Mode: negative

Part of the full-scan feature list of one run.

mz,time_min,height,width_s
514.107,5.14,5.2e1,4
235.096,5.19,4.7e1,4
533.169,5.20,5.1e1,3
462.085,5.28,2.0e3,5
463.095,5.28,4.6e2,4
464.090,5.28,4.0e2,4
500.157,5.28,3.9e1,3
478.085,5.28,8.5e2,5
561.011,5.28,8.2e1,3
235.096,5.34,6.8e1,5
837.319,5.35,8.2e1,5
821.325,5.36,6.9e1,5
591.169,5.43,9.6e2,5
736.098,5.43,8.2e1,4
691.101,5.43,5.1e1,6
691.090,5.44,6.2e1,4
690.096,5.44,3.9e1,5
225.113,5.67,6.0e1,6
387.165,5.67,4.0e1,5
181.122,5.67,3.8e1,5
601.269,5.72,4.1e1,4
691.104,5.74,3.8e1,4
591.170,5.75,7.2e2,6
736.091,5.75,1.0e2,4
807.304,5.78,5.7e1,3
137.008,5.85,4.2e1,38
430.119,5.93,8.9e1,4
519.317,5.94,4.5e1,4
521.336,5.95,4.4e1,14
476.098,6.00,2.6e3,5
478.105,6.00,5.7e2,6
575.025,6.00,1.2e2,4
492.100,6.00,1.0e3,7
477.109,6.00,6.6e2,6
353.103,6.01,6.9e1,7
591.021,6.01,5.7e1,7
480.108,6.02,4.7e1,5
371.114,6.02,4.1e1,5
592.173,6.05,3.9e1,4
591.170,6.20,1.2e2,16
519.316,6.30,6.7e1,9
137.008,6.53,4.1e1,60
444.133,6.67,6.8e1,7
102.949,7.79,4.0e1,36
115.920,8.37,5.1e1,63
530.084,8.95,3.3e2,10
236.104,9.08,4.5e1,4
530.085,9.16,1.3e2,17
531.280,9.81,5.9e1,11
485.276,9.83,6.2e1,10
721.363,10.06,5.5e1,19
485.269,10.37,4.3e1,4
675.361,10.46,4.2e1,10
100.932,11.11,4.4e1,38
265.150,11.41,6.4e1,19
265.145,11.57,5.2e1,6
117.928,11.74,3.8e1,11
265.149,11.75,4.4e1,5
134.896,11.80,3.9e1,9
265.153,11.87,4.4e1,8
117.927,12.04,4.0e1,28
100.932,12.18,5.7e1,40
117.929,12.37,3.9e1,7
311.171,12.45,4.6e1,12
311.165,12.51,5.5e1,4
485.291,12.63,3.8e1,5
311.167,12.63,6.3e1,9
485.282,12.73,4.7e1,6
134.894,12.83,3.8e1,37
485.286,12.94,5.4e1,6
311.169,13.09,4.8e1,17
485.283,13.17,5.0e1,3
134.894,13.17,4.3e1,20
117.928,13.18,4.2e1,52
485.290,13.22,5.6e1,4
485.280,13.28,5.8e1,9
485.290,13.33,5.3e1,8
485.283,13.53,5.2e1,11
134.896,13.56,5.3e1,29
485.275,13.65,5.0e1,11
485.285,13.69,5.5e1,6
485.283,13.86,4.3e1,6
117.927,13.92,4.6e1,26
134.895,14.00,6.0e1,56
117.926,14.04,3.9e1,7
134.891,14.05,4.5e1,4
199.852,14.05,4.1e1,7
325.185,14.15,4.4e1,21
325.183,14.30,4.7e1,4
325.187,14.32,4.7e1,2
405.270,14.35,3.8e1,8
405.273,14.47,4.2e1,5
144.924,14.62,4.0e1,15
405.266,14.71,6.0e1,6
293.175,14.82,3.9e1,11
199.854,14.87,5.1e1,6
144.923,14.87,4.5e1,8
325.185,14.89,4.8e1,27
293.183,14.89,4.6e1,11
199.851,14.94,6.3e1,11
293.180,14.96,4.8e1,6
134.895,14.99,8.6e1,33
144.921,15.03,4.7e1,4
125.928,15.07,4.9e1,23
405.268,15.18,9.6e1,19
144.923,15.18,7.2e1,23
125.928,15.18,6.3e1,43
395.262,15.21,6.6e1,6
293.179,15.27,4.5e1,16
199.854,15.32,9.2e1,5
216.856,15.34,5.8e1,12
117.926,15.36,9.3e1,92
405.267,15.37,1.2e2,76
200.858,15.38,8.6e1,8
116.923,15.39,4.0e2,133
274.793,15.42,4.5e1,9
216.851,15.42,5.9e1,7
274.787,15.42,3.9e1,13
791.487,15.45,4.5e1,6
113.927,15.49,4.1e1,32
144.925,15.53,5.2e1,3
199.851,15.58,1.2e2,82
134.894,15.60,9.2e1,43
144.923,15.60,4.7e1,17
216.853,15.64,5.9e1,15
355.158,15.80,6.5e1,8
485.293,15.80,3.8e1,3
325.187,15.85,3.8e1,9
325.182,15.92,3.8e1,6
144.921,15.95,4.6e1,8
467.318,15.96,1.1e2,10
184.865,15.97,4.2e1,13
216.850,16.02,4.8e1,6
101.931,16.05,5.4e1,56
113.926,16.11,5.7e1,102
144.923,16.12,4.2e1,27
293.177,16.16,3.8e1,5
200.857,16.23,1.5e2,95
234.818,16.23,4.4e1,17
184.861,16.23,3.8e1,5
683.502,16.27,2.7e2,10
741.438,16.30,5.1e1,4
101.931,16.31,5.1e1,16
685.513,16.32,5.0e1,4
572.429,16.35,3.0e2,15
201.858,16.36,4.9e1,48
954.558,16.39,6.5e1,5
953.537,16.40,1.1e2,5
423.323,16.43,5.2e1,5
234.822,16.44,3.8e1,5
495.311,16.45,1.8e2,5
573.433,16.46,8.9e1,6
523.346,16.53,6.4e1,5
201.853,16.53,4.0e1,10
451.318,16.58,1.0e3,4
572.426,16.68,4.3e1,12
691.535,16.73,4.1e1,2
683.500,16.82,4.2e1,3
691.535,16.83,4.5e1,11
683.506,16.86,4.8e1,6
199.855,16.90,7.0e1,6
437.340,16.90,3.9e2,4
201.860,16.95,3.8e1,3
791.487,16.98,2.8e3,3
719.433,16.98,5.0e2,3
679.402,16.98,3.9e2,3
781.464,16.98,2.1e2,4
685.381,16.98,2.1e2,5
746.488,16.98,9.9e1,3
639.378,16.98,8.2e1,4
683.507,17.01,4.2e1,5
495.338,17.02,1.0e2,4
495.347,17.03,9.8e1,5
982.582,17.03,5.6e1,9
437.346,17.04,5.9e1,4
465.329,17.05,2.2e3,3
115.915,17.05,4.7e2,178
101.932,17.05,5.5e1,57
981.578,17.06,8.7e1,6
199.849,17.06,9.1e1,8
199.852,17.07,1.1e2,4
218.823,17.07,4.2e1,3
479.316,17.08,2.8e2,3
100.931,17.08,2.6e2,161
697.518,17.08,7.4e1,7
697.507,17.09,7.6e1,7
699.500,17.09,4.7e1,8
201.860,17.09,4.4e1,9
144.923,17.10,5.7e1,27
144.922,17.12,5.9e1,25
136.895,17.12,8.7e1,4
481.331,17.16,3.0e2,7
200.857,17.17,1.4e2,36
199.851,17.17,8.7e1,23
451.351,17.19,5.2e2,4
234.820,17.19,6.7e1,33
112.985,17.23,1.4e2,95
201.858,17.23,4.5e1,4
691.534,17.23,4.8e1,6
763.580,17.23,3.8e1,8
